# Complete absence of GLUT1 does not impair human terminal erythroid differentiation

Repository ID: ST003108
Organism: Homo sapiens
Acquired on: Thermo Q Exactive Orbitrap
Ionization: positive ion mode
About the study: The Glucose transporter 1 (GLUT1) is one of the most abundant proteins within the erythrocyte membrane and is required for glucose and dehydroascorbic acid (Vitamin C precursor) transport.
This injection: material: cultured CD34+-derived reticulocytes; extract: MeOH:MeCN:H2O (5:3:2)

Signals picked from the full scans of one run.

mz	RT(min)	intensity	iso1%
148.9351	3.73	2.4e4	-
139.1228	3.73	2.3e4	-
167.1541	3.73	2.2e4	-
141.1384	3.73	2.1e4	-
104.1074	3.73	2.1e4	-
208.8906	3.73	2.0e4	-
320.8630	3.73	1.8e4	-
176.0915	3.73	1.8e4	-
148.0966	3.73	1.8e4	-
358.1978	3.73	1.6e4	-
172.0940	3.73	1.6e4	-
185.8888	3.73	1.4e4	-
272.1500	3.73	1.3e4	-
84.0563	3.73	1.3e4	-
182.1174	3.73	1.3e4	-
176.1432	3.73	1.0e4	-
370.2455	3.74	3.3e5	-
241.2031	3.74	2.5e5	-
117.1388	3.74	2.4e5	-
179.0925	3.74	1.8e5	-
85.0766	3.74	1.7e5	-
115.5739	3.74	1.5e5	-
312.1924	3.74	1.5e5	-
189.1131	3.74	1.4e5	-
163.0976	3.74	1.1e5	-
122.0714	3.74	9.8e4	-
249.9147	3.74	7.7e4	-
126.1026	3.74	6.6e4	-
136.0868	3.74	6.2e4	-
271.1659	3.74	6.0e4	-
148.0867	3.74	6.0e4	-
137.0820	3.74	3.7e4	-
277.9096	3.74	3.6e4	-
872.5367	3.74	3.5e4	51
161.0820	3.74	3.4e4	-
96.9222	3.74	3.4e4	-
697.5241	3.74	3.1e4	-
317.9021	3.74	3.1e4	-
153.1133	3.74	3.0e4	-
106.9509	3.74	3.0e4	-
848.5365	3.74	2.9e4	39
120.0558	3.74	2.8e4	-
835.6638	3.74	2.7e4	41
107.0607	3.74	2.6e4	-
82.0488	3.74	2.3e4	-
796.5179	3.74	2.1e4	-
149.0820	3.74	2.0e4	-
155.1289	3.74	1.8e4	-
135.0664	3.74	1.8e4	-
254.1394	3.74	1.7e4	-
177.1133	3.74	1.7e4	-
267.1851	3.74	1.6e4	-
129.1022	3.74	1.6e4	-
793.5521	3.74	1.5e4	-
136.0616	3.75	7.5e4	-
72.0816	3.75	5.3e4	-
224.1277	3.75	3.1e4	-
138.0660	3.75	3.1e4	-
840.5711	3.75	3.0e4	-
173.0671	3.76	2.9e5	-
169.0456	3.76	1.6e5	-
784.5794	3.76	1.3e5	-
128.0194	3.76	1.0e5	-
164.0666	3.76	9.2e4	-
343.9235	3.76	6.2e4	-
293.8844	3.76	3.2e5	-
74.5313	3.76	2.7e5	-
332.9165	3.76	2.6e5	-
166.9883	3.76	2.6e5	-
334.9108	3.76	2.2e5	-
161.9694	3.76	1.7e5	-
322.8843	3.76	1.6e5	-
147.9518	3.76	1.5e5	-
102.9547	3.76	1.4e5	-
103.0508	3.76	1.4e5	-
92.0038	3.76	1.4e5	-
133.0327	3.76	1.3e5	-
675.5421	3.76	1.3e5	45
354.9313	3.76	1.2e5	-
83.5365	3.76	1.2e5	-
257.9388	3.76	1.1e5	-
255.9384	3.76	1.1e5	-
283.8563	3.76	1.0e5	-
813.6819	3.76	1.0e5	-
295.8810	3.76	1.0e5	-
71.9910	3.76	9.8e4	-
401.7609	3.76	8.9e4	-
250.8631	3.76	8.8e4	-
187.9806	3.76	8.6e4	-
400.7633	3.77	3.2e5	42
94.5473	3.77	3.0e5	-
185.9831	3.77	3.0e5	-
703.5735	3.77	2.9e5	49
169.9837	3.77	2.9e5	-
239.1056	3.77	2.9e5	-
127.9677	3.77	2.8e5	-
100.0116	3.77	2.8e5	-
714.6413	3.77	2.7e5	-
162.9934	3.77	2.7e5	-
478.3284	3.77	2.6e5	44
118.0282	3.77	2.4e5	-
101.0120	3.77	2.3e5	-
84.9603	3.77	2.1e5	-
779.3354	3.77	2.1e5	-
118.9675	3.77	2.0e5	-
208.0150	3.77	1.9e5	-
133.5300	3.77	1.9e5	-
144.9567	3.77	1.8e5	-
84.9951	3.77	1.7e5	-
248.8623	3.77	1.6e5	-
714.8916	3.77	1.6e5	-
182.0220	3.77	1.5e5	-
324.8825	3.77	1.5e5	-
271.9159	3.77	1.5e5	-
386.7476	3.77	1.3e5	-
114.9565	3.77	1.3e5	-
419.7469	3.77	1.2e5	-
128.9575	3.77	1.1e5	-
337.1665	3.77	1.0e5	-
190.9780	3.77	1.0e5	-
130.9604	3.77	1.0e5	-
168.9865	3.77	9.8e4	-
83.0381	3.77	9.6e4	-
127.9754	3.77	8.6e4	-
204.9914	3.77	8.2e4	-
70.4958	3.77	7.9e4	-
329.2694	3.77	7.7e4	-
326.8786	3.77	6.6e4	-
122.5472	3.77	3.0e5	-
211.0102	3.77	2.8e5	-
779.6995	3.77	2.7e5	-
74.0329	3.77	2.6e5	-
82.0229	3.77	2.6e5	-
228.0071	3.77	2.3e5	-
202.9958	3.77	2.3e5	-
399.7631	3.77	1.9e5	-
184.0731	3.77	1.8e5	-
224.9878	3.77	1.4e5	-
407.7476	3.77	1.4e5	-
99.9696	3.77	1.4e5	-
82.0144	3.77	1.3e5	-
857.5673	3.77	1.2e5	-
166.9986	3.77	1.2e5	-
114.9803	3.77	1.1e5	-
184.0015	3.77	1.1e5	-
260.6255	3.77	1.0e5	-
114.5185	3.77	1.0e5	-
204.0200	3.77	1.0e5	-
144.9884	3.77	9.5e4	-
171.9835	3.77	9.3e4	-
308.0905	3.77	8.8e4	-
153.0326	3.77	8.7e4	-
361.1665	3.77	8.4e4	-
435.3052	3.77	8.3e4	-
315.9286	3.77	7.9e4	-
271.8940	3.77	7.4e4	-
786.5976	3.77	7.1e4	-
142.9803	3.77	6.9e4	-
267.2678	3.77	5.9e4	-
79.9974	3.78	3.1e5	-
857.2666	3.78	1.7e5	-
180.0063	3.78	1.1e5	-
857.3679	3.78	1.0e5	-
183.9617	3.78	1.0e5	-
108.5233	3.78	9.9e4	-
97.9328	3.78	8.7e4	-
131.0219	3.78	8.3e4	-
274.9021	3.78	6.2e4	-
317.6593	3.79	2.7e5	-
116.9622	3.79	2.4e5	-
135.9273	3.79	2.0e5	-
102.5089	3.79	1.3e5	-
318.6569	3.79	1.3e5	-
83.5177	3.79	9.7e4	-
133.0329	3.79	9.6e4	-
217.9791	3.79	2.2e5	-
406.7476	3.79	2.1e5	49
275.6326	3.79	1.8e5	-
137.9227	3.79	1.7e5	-
276.6328	3.79	1.6e5	-
151.9796	3.79	1.5e5	-
518.3207	3.79	1.4e5	-
267.6464	3.79	1.3e5	-
120.9688	3.79	1.2e5	-
385.7475	3.79	1.1e5	-
93.0056	3.79	9.1e4	-
198.0170	3.79	8.8e4	-
264.2681	3.79	8.4e4	-
332.9108	3.79	7.5e4	-
161.9950	3.80	3.3e5	-
135.9255	3.80	3.0e5	-
141.9514	3.80	2.4e5	-
150.9880	3.80	2.2e5	-
157.9883	3.80	2.2e5	-
160.9834	3.80	1.9e5	-
418.7470	3.80	1.9e5	70
343.2851	3.80	1.8e5	44
203.0214	3.80	1.6e5	-
178.0060	3.80	1.4e5	-
191.0142	3.80	1.2e5	-
166.9541	3.80	1.1e5	-
124.0412	3.80	1.1e5	-
171.9592	3.80	1.0e5	-
74.9383	3.80	9.1e4	-
219.9756	3.80	9.0e4	-
181.9775	3.80	8.6e4	-
190.9665	3.80	2.5e5	-
147.9933	3.80	1.1e5	-
400.2648	3.80	1.1e5	-
259.6253	3.80	9.0e4	-
138.9567	3.80	8.9e4	-
130.9329	3.80	7.5e4	-
125.9565	3.80	6.5e4	-
312.8538	3.81	7.9e4	-
221.9936	3.81	7.3e4	-
97.9918	3.81	6.8e4	-
164.9938	3.81	2.9e5	-
175.9538	3.81	1.0e5	-
289.6404	3.82	1.4e5	-
256.9152	3.82	1.2e5	-
159.9861	3.82	6.0e4	-
192.9638	3.82	7.5e4	-
121.9568	3.82	7.2e4	-
152.9623	3.82	5.3e4	-
714.8923	3.83	1.2e5	-
857.3680	3.83	1.2e5	-
341.9231	3.83	5.4e4	-
203.9708	3.83	3.0e5	-
160.9490	3.83	1.8e5	-
243.0019	3.83	6.9e4	-
234.0968	3.83	6.4e4	-
243.8836	3.84	2.8e5	-
857.4677	3.84	1.6e5	-
779.8813	3.84	1.5e5	-
162.9444	3.84	7.8e4	-
225.9112	3.84	6.6e4	-
354.8402	3.85	5.5e4	-
215.9793	3.86	2.0e5	-
286.9055	3.86	1.8e5	-
153.9823	3.86	1.5e5	-
80.0502	3.86	8.8e4	-
315.8838	3.86	7.7e4	-
241.0014	3.86	6.4e4	-
158.9486	3.86	2.5e5	-
249.9127	3.86	1.4e5	-
173.9562	3.86	1.3e5	-
245.8792	3.86	1.1e5	-
89.0031	3.86	9.1e4	-
134.9283	3.86	5.1e4	-
239.8885	3.87	2.8e5	-
779.3343	3.87	2.3e5	-
310.8544	3.87	1.2e5	-
144.0654	3.87	8.6e4	-
171.0342	3.87	8.3e4	-
267.8309	3.87	8.0e4	-
132.0036	3.87	6.2e4	-
272.8808	3.87	6.1e4	-
73.0656	3.87	5.2e4	-
254.9149	3.88	2.1e5	-
153.9589	3.88	1.8e5	-
274.8571	3.88	1.8e5	-
138.9587	3.88	1.7e5	-
179.9852	3.88	1.3e5	-
69.0455	3.88	7.1e4	-
261.8940	3.88	6.6e4	-
295.9180	3.88	6.4e4	-
779.6080	3.88	2.9e5	-
270.8861	3.88	1.5e5	-
387.8135	3.88	1.2e5	-
78.4996	3.88	1.1e5	-
200.8573	3.88	9.4e4	-
145.9296	3.88	7.7e4	-
126.9644	3.88	4.9e4	-
139.9967	3.89	2.2e5	-
857.5686	3.89	2.0e5	-
173.9564	3.90	1.6e5	-
445.1191	3.90	8.7e4	-
138.9588	3.91	1.9e5	-
213.8886	3.91	1.8e5	-
659.8243	3.91	1.0e5	-
273.8911	3.91	8.6e4	-
714.8079	3.91	2.9e5	-
224.0114	3.91	2.6e5	-
285.3991	3.91	1.4e5	-
157.0057	3.91	9.6e4	-
227.9823	3.91	8.8e4	-
714.8927	3.91	7.1e4	-
217.8598	3.91	6.6e4	-
125.9566	3.91	6.6e4	-
128.9704	3.91	5.2e4	-
130.5333	3.92	3.1e5	-
148.4741	3.92	2.1e5	-
89.0034	3.92	2.1e5	-
308.8573	3.92	2.0e5	-
145.9731	3.92	1.6e5	-
301.8865	3.92	1.4e5	-
199.0291	3.92	9.4e4	-
109.5163	3.92	6.2e4	-
100.0761	3.92	5.4e4	-
69.0707	3.92	5.4e4	-
176.9590	3.92	4.7e4	-
779.6993	3.92	2.7e5	-
299.9122	3.92	1.8e5	-
129.9585	3.92	1.5e5	-
420.7870	3.92	1.5e5	-
294.8624	3.92	9.8e4	-
337.8509	3.92	8.8e4	-
857.7685	3.92	7.7e4	-
95.9538	3.92	4.9e4	-
303.8833	3.93	2.8e5	-
714.9756	3.93	2.2e5	-
264.8859	3.93	1.4e5	-
83.4988	3.93	8.4e4	-
132.9748	3.93	8.0e4	-
101.0118	3.93	7.6e4	-
92.0068	3.93	2.7e5	-
162.4716	3.93	2.2e5	-
70.9426	3.93	1.7e5	-
714.7252	3.93	1.7e5	-
132.9301	3.93	1.3e5	-
108.5249	3.93	1.1e5	-
230.8898	3.93	1.0e5	-
255.9385	3.93	7.6e4	-
89.4843	3.93	6.3e4	-
112.9562	3.94	3.0e5	-
115.9796	3.94	2.7e5	-
275.8644	3.94	2.3e5	-
236.8333	3.94	1.6e5	-
116.9676	3.94	1.3e5	-
133.9599	3.94	1.1e5	-
175.9567	3.94	8.6e4	-
392.7920	3.94	6.4e4	-
89.5301	3.94	5.5e4	-
187.9844	3.94	4.4e4	-
258.8859	3.94	2.4e5	-
151.9373	3.94	2.0e5	-
87.5057	3.94	9.7e4	-
99.5148	3.95	1.3e5	-
81.9382	3.95	9.8e4	-
129.9515	3.95	5.5e4	-
295.8702	3.95	2.1e5	-
131.9617	3.95	2.1e5	-
184.9890	3.95	1.2e5	-
319.8889	3.95	1.2e5	-
184.4276	3.95	1.1e5	-
110.9410	3.95	9.5e4	-
120.9651	3.95	9.2e4	-
234.3898	3.95	8.2e4	-
245.8547	3.95	7.4e4	-
250.3847	3.95	6.9e4	-
119.0139	3.96	2.7e5	-
147.9704	3.96	2.6e5	-
316.8909	3.96	1.7e5	-
316.7964	3.96	1.5e5	-
304.8912	3.96	1.3e5	-
257.8983	3.96	1.0e5	-
395.7949	3.96	8.9e4	-
505.7483	3.96	8.5e4	-
779.7919	3.96	7.7e4	-
94.9662	3.96	7.1e4	-
495.7195	3.96	6.6e4	-
218.8673	3.96	1.0e5	-
172.8624	3.96	9.2e4	-
110.9643	3.96	8.1e4	-
193.4328	3.96	8.1e4	-
659.9011	3.96	7.2e4	-
199.1802	3.96	7.1e4	-
135.9274	3.96	6.9e4	-
779.8826	3.96	5.4e4	-
779.4259	3.97	2.2e5	-
109.9620	3.97	1.2e5	-
101.0114	3.97	1.2e5	-
225.8890	3.97	8.4e4	-
151.9862	3.97	7.2e4	-
118.9428	3.97	6.8e4	-
170.9849	3.97	6.6e4	-
538.7224	3.97	5.3e4	-
254.8438	3.97	5.0e4	-
95.9740	3.98	3.1e5	-
92.0068	3.98	2.8e5	-
89.0034	3.98	2.1e5	-
78.4997	3.98	2.0e5	-
166.9906	3.98	2.0e5	-
127.9610	3.98	2.0e5	-
204.9408	3.98	2.0e5	-
119.9572	3.98	1.9e5	-
247.9428	3.98	1.8e5	-
105.9541	3.98	1.8e5	-
142.9556	3.98	1.7e5	-
68.4904	3.98	1.5e5	-
180.0216	3.98	1.3e5	-
105.5202	3.98	1.2e5	-
172.9905	3.98	1.1e5	-
69.4928	3.98	1.1e5	-
165.9941	3.98	1.1e5	-
96.0114	3.98	1.0e5	-
102.0134	3.98	9.5e4	-
363.7892	3.98	9.3e4	-
131.0222	3.98	8.7e4	-
332.9107	3.98	8.1e4	-
